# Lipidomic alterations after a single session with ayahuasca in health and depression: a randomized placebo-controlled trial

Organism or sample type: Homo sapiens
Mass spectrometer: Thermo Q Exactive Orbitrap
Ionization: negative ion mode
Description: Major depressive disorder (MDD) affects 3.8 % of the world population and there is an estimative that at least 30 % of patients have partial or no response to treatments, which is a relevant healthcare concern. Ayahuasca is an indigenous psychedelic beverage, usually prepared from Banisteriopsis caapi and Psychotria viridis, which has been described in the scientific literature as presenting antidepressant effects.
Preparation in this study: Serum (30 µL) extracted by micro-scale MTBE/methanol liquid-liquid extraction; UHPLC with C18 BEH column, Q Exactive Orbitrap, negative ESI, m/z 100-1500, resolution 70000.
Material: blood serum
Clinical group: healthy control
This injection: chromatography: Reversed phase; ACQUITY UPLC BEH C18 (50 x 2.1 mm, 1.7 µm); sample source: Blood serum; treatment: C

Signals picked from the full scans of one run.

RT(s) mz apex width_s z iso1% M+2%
151 140.9731 1.3e5 10 - - -
151 356.9767 1.2e5 89 - - -
151 146.9724 1.2e5 4 - - -
151 371.1701 7.6e4 61 - - -
152 171.0663 8.0e4 16 - - -
152 334.9384 7.2e4 22 - - -
153 155.1077 8.8e4 72 - - -
154 435.8608 1.4e5 76 - - -
154 494.8280 1.2e5 44 - - -
155 141.0610 1.5e5 6 - - -
156 350.8500 7.5e4 72 - - -
156 573.8048 7.0e4 37 - - -
156 225.1131 7.3e4 34 - - -
158 141.0630 9.1e4 7 - - -
159 125.9001 1.0e5 12 - - -
159 279.9178 8.6e4 24 - - -
159 255.1239 6.9e4 46 - - -
160 436.8582 9.2e4 53 - - -
160 385.2357 8.3e4 5 - - -
160 399.2206 7.4e4 6 - - -
161 392.8508 8.0e4 34 - - -
161 452.2942 7.4e4 33 - - -
161 310.9565 7.4e4 21 - - -
162 131.0350 8.6e4 31 - - -
162 140.9722 1.5e5 5 - - -
163 392.9063 3.9e5 140 - - -
163 125.9000 7.9e4 9 - - -
163 456.8431 7.0e4 44 - - -
164 146.9718 1.2e5 20 - - -
165 430.8355 2.1e5 55 - - -
165 117.0194 6.9e4 66 - - -
165 274.9718 3.7e5 84 - - -
165 431.3014 9.5e4 6 - - -
165 235.9209 7.6e4 78 - - -
167 123.0564 8.6e4 57 - - -
168 141.0119 2.6e5 31 - - -
168 313.1653 6.9e4 46 - - -
170 339.2902 7.5e4 33 - - -
171 572.8056 1.6e5 50 - - -
171 512.8385 1.5e5 53 - - -
171 290.8835 7.4e4 67 - - -
171 372.8652 1.8e5 58 - - -
171 125.9002 1.0e5 7 - - -
171 432.8327 7.3e4 10 - - -
172 448.8462 1.1e5 70 - - -
174 371.8682 2.3e5 74 - - -
175 467.3122 2.0e5 13 - - -
175 146.9599 1.3e5 33 - - -
175 129.0194 1.1e5 74 - - -
176 125.9000 1.1e5 8 - - -
177 311.9016 4.2e5 88 - - -
177 381.0327 7.0e4 40 - - -
177 141.0610 1.3e5 4 - - -
177 345.1554 7.1e4 61 - - -
178 294.8882 2.7e5 86 - - -
178 417.2679 9.0e4 4 - - -
178 113.0245 7.1e4 33 - - -
179 312.8988 3.0e5 150 - - -
179 141.0115 2.7e5 27 - - -
179 508.8125 1.3e5 59 - - -
179 453.1983 1.4e5 7 - - -
179 443.2398 1.0e5 7 - - -
179 230.0281 7.4e4 29 - - -
180 304.9641 1.4e5 53 - - -
180 140.9735 1.3e5 7 - - -
180 394.9027 7.1e4 29 - - -
181 524.2780 1.1e5 6 - - -
181 516.8644 6.9e4 12 - - -
182 315.9273 4.2e5 166 - - -
182 230.9347 7.7e4 46 - - -
182 294.9426 7.4e4 53 - - -
183 293.9455 1.1e5 107 - - -
185 293.8911 3.9e5 84 - - -
186 248.0800 9.6e4 21 - - -
188 329.2486 2.9e5 10 - - -
188 337.1427 2.7e5 6 - - -
188 347.1716 2.6e5 6 - - -
188 141.0116 2.5e5 29 - - -
188 146.9720 1.2e5 23 - - -
188 352.8570 8.7e4 78 - - -
188 188.0353 1.3e5 94 - - -
188 339.1397 1.3e5 4 - - -
188 310.9566 7.6e4 6 - - -
188 149.0607 7.2e4 90 - - -
189 452.2935 9.2e4 4 - - -
190 442.8664 1.9e5 41 - - -
190 217.0903 9.7e4 8 - - -
190 452.8726 9.3e4 80 - - -
190 259.1551 6.9e4 70 - - -
191 330.2520 8.2e4 9 - - -
191 279.9179 7.6e4 8 - - -
192 146.9605 1.3e5 20 - - -
193 175.0975 8.4e4 50 - - -
193 418.3257 8.1e4 18 - - -
193 320.9970 7.2e4 7 - - -
194 125.9001 1.4e5 13 - - -
194 348.2754 1.4e5 19 - - -
194 234.9288 1.2e5 39 - - -
194 142.9751 7.6e4 21 - - -
194 500.2781 1.6e5 7 - - -
194 147.9630 1.6e5 42 - - -
195 286.9508 8.0e4 30 - - -
195 271.9254 7.5e4 8 - - -
195 572.8758 6.9e4 9 - - -
196 412.8951 2.0e5 31 - - -
196 146.9612 9.8e4 8 - - -
196 406.9360 8.6e4 82 - - -
197 203.9908 1.9e5 37 - - -
197 366.9932 1.5e5 26 - - -
197 468.8366 1.3e5 11 - - -
197 130.0873 7.6e4 26 - - -
197 172.9500 7.5e4 13 - - -
197 538.9984 2.3e5 28 - - -
197 216.9189 1.9e5 20 - - -
197 330.9470 1.7e5 34 - - -
197 146.9720 1.3e5 35 - - -
197 472.9169 9.1e4 21 - - -
198 330.8926 2.7e5 39 - - -
198 125.9001 1.4e5 5 - - -
198 227.1290 1.0e5 34 - - -
198 272.9228 8.4e4 7 - - -
198 258.9161 7.4e4 10 - - -
199 219.9991 1.1e5 17 - - -
199 255.1239 7.8e4 21 - - -
199 183.0330 7.0e4 10 - - -
199 550.8397 9.7e4 70 - - -
199 478.9851 7.4e4 7 - - -
200 428.9148 1.5e5 30 - - -
200 141.0613 1.3e5 33 - - -
200 276.9314 1.1e5 59 - - -
200 274.9621 8.9e4 55 - - -
200 353.9292 8.6e4 10 - - -
200 257.1031 8.1e4 11 - - -
200 524.9819 7.2e4 13 - - -
200 493.3387 7.2e4 13 - - -
201 301.0106 1.2e5 28 - - -
201 216.9854 1.1e5 17 - - -
201 140.9737 8.5e4 7 - - -
201 329.1607 7.4e4 28 - - -
202 314.9803 2.1e5 44 - - -
202 358.9515 9.0e4 29 - - -
202 214.8329 8.0e4 15 3 62 -
202 267.2330 4.0e5 7 1 19 -
202 390.9136 2.4e5 32 - - -
202 201.0152 1.5e5 4 - - -
202 470.8850 9.5e4 56 - - -
202 259.1190 8.0e4 16 - - -
203 217.0118 3.4e5 42 - - -
203 360.9766 3.3e5 31 - - -
203 365.0314 2.8e5 19 - - -
203 408.8695 1.7e5 40 - - -
203 614.9840 1.6e5 23 - - -
203 442.0201 1.1e5 8 - - -
203 543.2843 1.0e5 76 - - -
203 412.9373 8.3e4 23 - - -
203 301.1292 7.6e4 7 - - -
203 271.9253 7.0e4 6 - - -
203 425.0403 6.9e4 16 - - -
204 366.8859 3.5e5 123 - - -
204 217.0880 2.1e5 18 - - -
204 216.9888 2.1e5 15 - - -
204 264.9461 1.9e5 40 - - -
204 125.9001 1.7e5 15 - - -
204 189.0073 1.7e5 13 - - -
204 203.9826 1.4e5 28 - - -
204 599.0066 8.5e4 19 - - -
205 394.9812 3.5e5 20 1 28 35
205 476.9844 3.3e5 17 1 25 -
205 314.9158 3.1e5 28 1 36 26
205 400.9982 2.6e5 18 1 29 -
205 159.0148 1.1e5 17 - - -
205 392.8927 1.1e5 10 - - -
205 418.9545 1.0e5 5 - - -
205 142.0121 9.9e4 17 - - -
205 194.9817 9.9e4 11 - - -
205 184.0102 8.1e4 12 - - -
205 188.0051 7.8e4 6 - - -
205 334.9701 7.0e4 7 - - -
205 379.0038 3.4e5 14 1 41 -
205 344.9989 2.8e5 16 - - -
205 174.9924 2.7e5 31 - - -
205 217.0201 1.2e5 25 - - -
205 211.9313 1.0e5 76 - - -
205 309.0318 9.5e4 20 - - -
205 510.9177 7.6e4 26 - - -
205 279.0391 7.1e4 23 - - -
206 318.9949 3.2e5 23 - - -
206 194.9557 2.5e5 38 - - -
206 336.9518 2.1e5 23 - - -
206 217.0171 1.7e5 82 - - -
206 476.2780 1.6e5 7 - - -
206 378.9851 1.5e5 23 - - -
206 434.9318 1.3e5 29 - - -
206 111.0200 8.2e4 63 - - -
207 441.0177 4.3e5 19 - - -
207 334.8966 3.3e5 149 - - -
207 361.0112 3.2e5 16 - - -
207 532.9813 2.8e5 20 - - -
207 517.0037 2.4e5 17 - - -
207 141.0117 2.3e5 31 - - -
